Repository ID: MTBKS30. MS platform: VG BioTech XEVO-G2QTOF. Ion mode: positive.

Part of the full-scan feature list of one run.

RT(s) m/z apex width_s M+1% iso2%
573 148.059 2.0e2 1 - -
573 355.103 1.5e2 2 - -
573 195.995 1.3e2 7 - -
573 648.213 2.5e2 2 - -
573 113.018 2.1e2 5 - -
573 158.964 1.5e2 2 - -
574 130.050 2.2e2 7 - -
574 147.934 1.3e2 1 - -
574 353.091 1.3e2 2 - -
574 188.956 1.7e2 5 - -
574 160.098 1.4e2 2 - -
574 143.958 1.2e2 2 - -
575 94.046 2.0e2 2 - -
575 224.167 1.9e2 1 - -
575 153.130 1.4e2 1 - -
575 186.980 3.4e2 7 - -
575 151.034 1.6e2 2 - -
575 190.958 1.3e2 3 - -
575 255.233 3.1e2 7 - -
575 648.211 2.5e2 1 - -
576 354.407 4.6e2 4 - -
576 279.232 3.2e2 4 - -
576 165.980 2.0e2 2 - -
576 171.151 1.3e2 4 - -
576 648.236 1.2e2 4 - -
576 223.990 2.1e2 2 - -
576 156.988 1.6e2 5 - -
577 381.083 2.1e2 2 - -
577 91.502 2.3e2 5 - -
577 142.991 1.4e2 1 - -
577 281.246 2.2e2 1 - -
577 90.502 1.9e2 2 - -
577 127.039 1.4e2 1 - -
578 176.091 2.3e2 2 - -
578 449.097 1.9e2 4 - -
578 355.099 1.4e2 5 - -
578 131.532 2.3e2 1 - -
578 111.523 3.8e2 1 - -
578 279.228 2.2e2 2 - -
578 140.993 2.6e2 3 - -
579 130.049 2.1e2 4 - -
579 139.989 3.9e2 4 - -
579 449.116 2.8e2 4 - -
579 190.959 1.5e2 4 - -
579 195.991 1.5e2 3 - -
580 313.274 1.3e2 4 - -
580 355.103 2.0e2 3 - -
580 176.087 1.9e2 2 - -
580 101.072 1.7e2 3 - -
580 147.929 1.3e2 3 - -
581 449.102 1.8e2 3 - -
581 113.012 1.3e2 3 - -
581 188.958 1.3e2 3 - -
582 182.962 1.7e2 6 - -
582 143.957 1.5e2 3 - -
582 149.930 1.4e2 12 - -
582 255.230 2.4e2 3 - -
582 156.991 1.5e2 5 - -
582 186.978 1.8e2 5 - -
582 224.167 1.6e2 2 - -
582 138.055 1.2e2 4 - -
583 158.962 1.6e2 4 - -
583 648.205 2.4e2 1 - -
584 90.500 1.5e2 2 - -
584 648.213 2.1e2 2 62 -
584 156.987 1.5e2 3 - -
584 151.034 1.2e2 1 - -
584 91.006 1.1e2 3 - -
585 265.156 1.3e2 1 - -
585 140.995 2.7e2 1 - -
585 251.134 2.5e2 3 - -
585 224.163 2.3e2 2 - -
585 281.244 1.6e2 2 - -
585 186.981 3.0e2 5 - -
585 279.229 2.7e2 2 - -
585 110.018 1.8e2 3 - -
585 188.957 1.5e2 3 - -
585 114.016 1.3e2 3 - -
586 186.986 3.0e2 2 - -
586 190.952 1.8e2 2 - -
586 224.169 1.3e2 3 - -
586 284.911 1.7e2 3 - -
586 128.106 1.2e2 1 - -
586 399.251 2.2e2 4 - -
586 195.995 1.2e2 7 - -
586 163.038 4.2e2 4 - -
586 110.022 1.7e2 1 - -
586 142.123 1.2e2 1 - -
587 454.292 1.3e2 2 - -
587 281.251 2.0e2 2 - -
587 648.212 2.3e2 1 - -
587 101.070 1.3e2 2 - -
588 449.103 2.4e2 1 - -
588 158.962 1.4e2 1 - -
588 224.164 1.5e2 2 - -
588 295.218 1.2e2 2 - -
588 113.019 1.5e2 1 - -
589 223.991 1.5e2 3 - -
589 151.034 1.4e2 2 - -
589 195.992 2.1e2 1 - -
589 160.095 1.3e2 1 - -
589 255.230 3.2e2 6 - -
589 148.059 3.1e2 8 - -
589 176.092 1.7e2 6 - -
590 283.267 1.6e2 2 - -
590 171.143 1.3e2 2 - -
590 381.077 1.6e2 5 - -
590 121.063 1.2e2 10 - -
592 94.046 2.5e2 3 - -
592 251.138 3.7e2 9 - -
592 223.987 2.0e2 8 - -
592 91.499 1.3e2 4 - -
592 281.247 1.9e2 4 - -
592 522.349 1.2e2 4 - -
593 171.149 1.7e2 2 - -
593 497.336 1.2e2 3 - -
593 113.016 3.0e2 6 - -
593 158.960 1.6e2 4 - -
593 142.125 1.3e2 2 - -
593 153.132 1.2e2 1 - -
593 178.989 1.2e2 1 - -
593 140.996 1.9e2 5 - -
593 156.989 1.8e2 1 - -
593 393.063 1.2e2 2 - -
594 279.231 2.9e2 12 - -
594 496.341 2.6e2 1 - -
594 648.212 2.4e2 2 - -
594 141.982 2.0e2 4 - -
594 255.224 1.4e2 2 - -
594 265.151 1.2e2 4 - -
594 381.082 1.9e2 1 - -
594 147.932 1.2e2 4 - -
595 190.959 1.8e2 2 - -
595 188.956 1.4e2 5 - -
595 112.518 3.1e2 2 - -
595 224.167 1.9e2 2 - -
595 163.034 1.8e2 2 - -
595 511.202 1.5e2 1 - -
595 94.044 1.9e2 1 - -
595 113.020 1.7e2 3 - -
595 286.910 1.4e2 3 - -
595 223.985 2.1e2 2 - -
595 281.250 2.0e2 5 - -
595 102.034 1.3e2 1 - -
595 149.929 1.3e2 2 - -
595 355.101 1.2e2 3 - -
595 182.959 1.2e2 5 - -
596 224.163 1.5e2 3 - -
596 281.244 2.4e2 3 - -
596 188.962 1.2e2 3 - -
596 128.105 1.2e2 1 - -
597 283.265 2.4e2 5 - -
597 130.052 1.7e2 2 - -
597 223.994 1.2e2 1 - -
597 90.503 2.6e2 3 - -
597 151.035 2.0e2 3 - -
597 284.909 1.2e2 4 - -
597 165.983 1.6e2 2 - -
598 156.991 1.8e2 1 - -
598 101.070 1.5e2 2 - -
598 251.143 1.9e2 7 - -
598 131.534 1.6e2 3 - -
598 142.125 1.5e2 2 - -
599 91.503 2.4e2 2 - -
599 176.091 1.6e2 3 - -
599 160.097 1.7e2 3 - -
599 353.089 1.4e2 4 - -
599 355.095 1.3e2 1 - -
599 112.516 2.7e2 3 - -
600 140.993 2.1e2 7 - -
600 148.064 1.5e2 2 - -
600 195.995 1.4e2 4 - -
600 381.087 1.2e2 3 - -
600 90.503 3.9e2 5 - -
600 251.132 2.0e2 3 - -
600 675.213 1.5e2 3 - -
601 657.206 2.1e2 3 - -
601 284.910 2.0e2 3 - -
601 283.263 1.6e2 3 - -
601 158.987 1.4e2 4 - -
602 112.518 3.5e2 3 - -
602 317.119 2.5e2 3 - -
602 449.121 1.9e2 4 - -
602 381.070 1.8e2 2 - -
602 279.238 1.4e2 3 - -
602 673.212 1.2e2 4 - -
602 85.075 1.2e2 5 - -
602 142.989 1.2e2 5 - -
603 449.107 3.9e2 7 - -
603 279.161 2.8e2 5 - -
603 283.267 2.3e2 1 - -
603 251.138 3.7e2 2 - -
603 131.533 2.9e2 2 - -
603 130.049 2.6e2 10 - -
603 156.992 1.7e2 5 - -
603 188.958 1.9e2 3 - -
603 151.035 1.9e2 1 - -
603 381.080 1.7e2 3 - -
603 160.100 1.6e2 2 - -
604 297.247 2.1e2 1 - -
604 335.198 1.2e2 2 - -
604 114.017 1.2e2 6 - -
604 91.502 3.3e2 4 - -
604 101.072 1.7e2 4 - -
604 156.988 1.7e2 5 - -
604 142.121 1.3e2 1 - -
604 381.085 2.0e2 2 - -
605 182.959 1.8e2 4 - -
605 167.999 1.3e2 1 - -
605 150.024 1.2e2 3 - -
605 251.140 3.4e2 4 - -
605 317.117 1.6e2 2 - -
605 110.021 1.5e2 2 - -
605 355.103 1.6e2 2 - -
605 130.055 1.2e2 2 - -
606 94.045 2.4e2 2 - -
606 165.980 1.8e2 2 - -
606 267.272 1.5e2 2 - -
606 147.930 1.5e2 3 - -
606 276.054 1.2e2 2 - -
606 205.086 2.3e2 3 - -
606 265.157 2.1e2 3 - -
606 176.095 1.6e2 3 - -
606 240.159 1.1e2 2 - -
606 190.959 1.3e2 1 - -
607 255.230 1.5e2 2 - -
607 101.074 1.4e2 2 - -
607 648.243 1.1e2 2 - -
607 149.931 1.7e2 2 - -
607 223.982 1.3e2 2 - -
607 140.990 1.2e2 2 - -
607 381.079 2.2e2 1 - -
607 283.268 3.0e2 4 - -
608 148.061 2.5e2 8 - -
608 188.961 1.7e2 1 - -
608 99.512 1.4e2 2 - -
608 153.126 1.3e2 7 - -
608 141.985 2.6e2 3 - -
608 648.207 2.4e2 2 - -
608 121.064 1.5e2 1 - -
608 158.962 1.3e2 1 - -
608 648.192 1.1e2 2 - -
608 116.071 1.2e2 7 - -
608 195.993 1.2e2 3 - -
609 224.165 2.0e2 6 - -
609 147.931 1.8e2 2 - -
609 256.918 1.5e2 6 - -
609 142.125 1.3e2 3 - -
609 449.113 2.3e2 2 - -
609 156.991 1.7e2 5 - -
609 648.223 1.4e2 2 - -
609 142.990 1.2e2 2 - -
609 182.963 1.9e2 7 - -
609 176.091 1.8e2 3 - -
609 90.506 5.2e2 18 - -
609 131.533 2.6e2 1 - -
609 279.231 1.7e2 2 - -
609 151.035 1.5e2 2 - -
609 220.537 1.3e2 2 - -
610 101.069 1.6e2 5 - -
610 113.517 1.2e2 2 - -
610 223.992 2.6e2 1 - -
610 114.017 1.6e2 1 - -
611 163.042 3.7e2 3 - -
611 165.981 1.4e2 3 - -
611 163.038 4.2e2 7 - -
611 142.123 1.2e2 3 - -
611 140.995 2.5e2 5 - -
611 176.090 1.9e2 7 - -
611 190.956 1.6e2 5 - -
612 283.265 5.0e2 6 - -
612 94.047 3.0e2 2 - -
612 381.083 2.2e2 4 - -
612 94.043 1.9e2 4 - -
612 281.251 1.5e2 4 - -
612 85.077 1.5e2 2 - -
613 130.050 3.3e2 4 - -
613 251.141 3.1e2 5 - -
613 131.535 2.4e2 3 - -
613 110.020 1.9e2 4 - -
613 148.058 2.0e2 4 - -
613 648.208 3.8e2 3 - -
613 205.197 1.2e2 3 - -
613 178.994 1.2e2 4 - -
614 223.989 3.3e2 3 - -
614 224.163 2.7e2 4 - -
614 114.018 1.4e2 3 - -
614 251.138 4.0e2 2 - -
614 186.980 3.7e2 2 - -
614 255.228 1.5e2 2 - -
615 267.272 1.4e2 4 - -
615 158.962 1.3e2 2 - -
615 130.053 1.8e2 1 - -
616 284.268 2.3e2 3 - -
616 153.129 1.7e2 3 - -
616 284.905 1.3e2 5 - -
616 381.081 3.6e2 2 - -
616 91.503 2.3e2 9 - -
616 131.531 1.8e2 3 - -
616 450.117 1.4e2 4 - -
616 186.985 1.9e2 2 - -
616 141.986 1.5e2 1 - -
616 101.071 1.3e2 2 - -
616 160.984 1.2e2 4 - -
616 178.992 1.1e2 1 - -
616 648.230 1.1e2 2 - -
617 149.931 2.2e2 1 - -
617 156.990 1.6e2 2 - -
617 195.990 1.2e2 4 - -
617 130.050 3.0e2 2 - -
617 109.521 1.8e2 2 - -
617 355.100 1.7e2 6 - -
617 147.929 1.3e2 2 - -
617 148.062 2.9e2 1 - -
617 279.232 1.9e2 1 - -
617 188.957 1.7e2 3 - -
618 186.982 2.4e2 1 - -
618 102.033 1.3e2 4 - -
618 163.038 4.6e2 7 - -
618 223.989 3.3e2 4 - -
618 94.045 2.5e2 2 - -
618 110.023 1.3e2 2 - -
618 149.928 1.7e2 1 - -
618 268.078 1.6e2 2 - -
619 114.014 1.2e2 2 - -
619 186.976 1.5e2 1 - -
619 240.161 1.4e2 2 - -
619 132.532 1.3e2 7 - -
619 94.547 1.4e2 1 - -
619 147.933 1.3e2 1 - -
620 255.231 1.5e2 4 - -
620 224.163 2.2e2 4 - -
620 335.198 1.6e2 1 - -
620 182.961 2.8e2 2 - -
620 151.036 1.7e2 4 - -
620 147.929 1.9e2 1 - -
620 140.994 1.7e2 9 - -
620 220.539 1.3e2 1 - -
621 113.014 1.8e2 2 - -
621 91.499 1.5e2 4 - -
621 186.981 2.4e2 6 - -
621 171.153 1.5e2 2 - -
622 381.079 2.1e2 5 - -
622 176.093 1.9e2 6 - -
622 623.247 1.6e2 4 - -
622 297.237 1.4e2 5 - -
622 254.157 1.2e2 4 - -
623 163.039 5.3e2 3 - -
623 94.043 3.2e2 2 - -
623 112.521 3.0e2 4 - -
624 223.987 3.4e2 5 - -
624 142.124 2.6e2 2 - -
624 279.231 1.8e2 1 - -
624 156.991 2.4e2 4 - -
624 355.100 1.9e2 4 - -
624 182.966 1.5e2 2 - -
624 255.222 1.4e2 4 - -
624 267.268 1.3e2 1 - -
624 381.087 1.3e2 2 - -
624 142.121 1.2e2 3 - -
625 228.234 1.1e2 2 - -
625 449.116 3.2e2 1 - -
625 94.045 2.7e2 2 - -
625 109.522 1.2e2 5 - -
625 131.530 1.4e2 3 - -
625 224.991 1.3e2 5 - -
625 649.212 1.6e2 2 - -
625 255.230 3.2e2 1 - -
625 190.957 1.5e2 2 - -
626 111.523 3.4e2 3 - -
626 131.533 2.4e2 6 - -
626 156.988 2.0e2 1 - -
626 163.036 3.7e2 3 - -
626 151.037 1.4e2 2 - -
626 158.962 1.2e2 2 - -
626 186.984 4.0e2 3 - -
626 255.212 2.8e2 2 - -
627 130.050 3.3e2 3 - -
627 281.249 1.7e2 2 - -
627 171.147 1.5e2 2 - -
627 149.930 1.4e2 6 - -
627 284.910 1.9e2 3 - -
627 141.980 1.7e2 1 - -
627 147.930 2.2e2 1 - -
628 502.373 1.2e2 2 - -
628 90.506 4.5e2 5 - -
628 110.019 2.0e2 3 - -
628 91.507 1.5e2 1 - -
628 511.191 1.2e2 2 - -
628 163.038 4.9e2 10 - -
628 449.110 4.1e2 5 - -
628 148.060 3.3e2 3 - -
629 255.210 2.7e2 3 - -
629 640.248 2.0e2 1 - -
629 116.071 1.3e2 6 - -
629 190.959 1.3e2 4 - -
629 195.995 1.2e2 2 - -
629 91.504 2.5e2 2 - -
629 639.247 2.7e2 4 - -
629 284.267 1.4e2 1 - -
